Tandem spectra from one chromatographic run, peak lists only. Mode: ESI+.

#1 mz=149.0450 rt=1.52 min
149.045	63
121.029	28
116.966	13
115.970	22
93.037	50
91.058	100
75.027	23
73.047	33
68.975	10

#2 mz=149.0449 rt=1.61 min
149.045	63
138.986	15
131.048	11
121.039	13
121.029	32
115.970	28
93.037	57
91.058	100
75.027	33
74.960	10
73.047	54

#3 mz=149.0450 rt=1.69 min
149.045	97
121.039	18
121.029	33
115.970	22
93.037	71
91.923	20
91.058	100
85.092	15
75.027	43
73.047	69
65.039	25

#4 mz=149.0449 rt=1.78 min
149.045	69
121.028	39
115.970	22
93.037	52
91.058	100
75.027	43
73.047	49

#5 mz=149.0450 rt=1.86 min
149.045	62
138.986	17
121.028	39
115.970	33
93.037	51
91.063	17
91.058	100
75.027	25
73.047	56
71.004	19
57.007	13

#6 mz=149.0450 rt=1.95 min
149.045	65
121.101	12
121.029	26
115.970	17
93.037	45
91.058	100
75.027	21
73.047	37

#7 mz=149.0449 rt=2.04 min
149.045	71
133.014	7
121.028	11
115.970	11
93.037	45
91.058	100
75.027	31
73.047	43

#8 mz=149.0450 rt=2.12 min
149.045	47
121.028	27
115.971	16
93.037	41
91.058	100
79.950	10
75.027	22
73.047	35
59.032	7

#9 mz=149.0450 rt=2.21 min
149.045	56
121.029	22
115.970	19
101.874	9
93.037	44
91.058	100
75.027	26
73.047	36

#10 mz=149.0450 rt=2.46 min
149.045	46
121.029	40
115.970	23
99.056	13
93.037	53
91.058	100
75.027	36
73.047	48
69.033	14

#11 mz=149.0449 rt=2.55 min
149.044	60
121.028	50
115.970	20
93.037	54
91.058	100
75.027	32
73.047	42
71.093	13
62.024	11

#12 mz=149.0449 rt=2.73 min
149.045	60
121.029	27
115.970	24
93.070	14
93.037	58
91.058	100
75.027	26
73.047	66

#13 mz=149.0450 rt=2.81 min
149.045	61
138.986	26
123.863	14
121.028	24
115.970	16
93.037	48
91.058	100
75.027	22
73.047	53

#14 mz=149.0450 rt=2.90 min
149.045	64
138.986	18
130.958	14
121.029	54
115.970	22
93.037	59
91.058	100
75.027	30
73.047	46
53.911	12

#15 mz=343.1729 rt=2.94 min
343.172	100
286.683	6
233.850	7
220.094	24
168.984	5
110.092	5
56.040	6

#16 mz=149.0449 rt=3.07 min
149.045	50
121.039	11
121.029	43
93.055	11
93.037	50
91.058	100
75.027	28
73.047	34
65.039	13

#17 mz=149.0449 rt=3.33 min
149.044	60
138.845	13
121.029	32
115.970	20
108.111	12
102.007	10
93.070	12
93.037	45
91.058	100
75.027	28
73.047	46
65.039	14

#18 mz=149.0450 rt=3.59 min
149.045	67
121.029	49
93.037	55
91.058	100
75.027	23
73.047	29
57.071	27

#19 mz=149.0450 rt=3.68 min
149.045	84
121.039	27
121.028	55
107.085	20
93.037	72
91.058	100
82.897	15
75.027	29
73.047	62
57.071	38
56.965	26

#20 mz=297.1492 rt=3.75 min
297.149	99
283.029	100
266.999	46
225.043	16
220.825	13
91.058	23
73.047	17

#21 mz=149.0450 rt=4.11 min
149.045	75
121.029	48
93.037	58
92.081	16
91.058	100
75.027	32
73.047	44
65.039	15
63.027	15

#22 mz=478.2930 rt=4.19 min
410.992	7
367.020	7
231.077	17
220.085	12
220.061	11
210.928	6
175.015	12
115.016	7
74.097	100
64.978	5
57.071	15

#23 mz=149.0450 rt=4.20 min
149.045	90
121.029	50
93.037	45
91.058	100
75.027	31
73.047	60
65.039	21

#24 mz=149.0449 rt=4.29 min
149.045	57
141.038	14
121.029	79
93.037	60
91.058	100
81.058	16
75.026	34
73.047	57
65.039	33

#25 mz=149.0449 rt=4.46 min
149.045	77
121.028	53
115.971	16
93.037	58
91.058	100
75.026	26
73.047	49
61.896	13

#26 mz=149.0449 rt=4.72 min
149.045	81
121.028	55
115.970	20
93.037	59
91.058	100
90.002	16
75.027	37
73.047	57
65.039	15
54.057	14

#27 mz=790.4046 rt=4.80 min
387.193	63
331.130	100
275.067	11
231.078	7
175.015	30
101.060	4
83.050	8
71.050	5
57.070	4

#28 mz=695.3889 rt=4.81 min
441.196	6
409.174	100
309.204	67
288.874	6
221.762	6
221.741	12

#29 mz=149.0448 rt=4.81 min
149.045	55
126.990	15
121.028	57
107.866	14
93.037	47
91.058	100
75.027	35
73.047	49
67.895	15

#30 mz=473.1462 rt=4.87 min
473.146	100
455.134	1
417.083	16
411.258	1
409.175	32
353.115	1
309.120	1
303.342	2
303.308	1
266.979	5
205.024	9
59.061	1

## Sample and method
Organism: Synechococcus elongatus
Acquired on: Q Exactive HF
Treatment: incubated with E. coli CutA
Genotype: cutA knockout
Extract: ethyl acetate, resuspended in 50% methanol
Material: cell extract
Project: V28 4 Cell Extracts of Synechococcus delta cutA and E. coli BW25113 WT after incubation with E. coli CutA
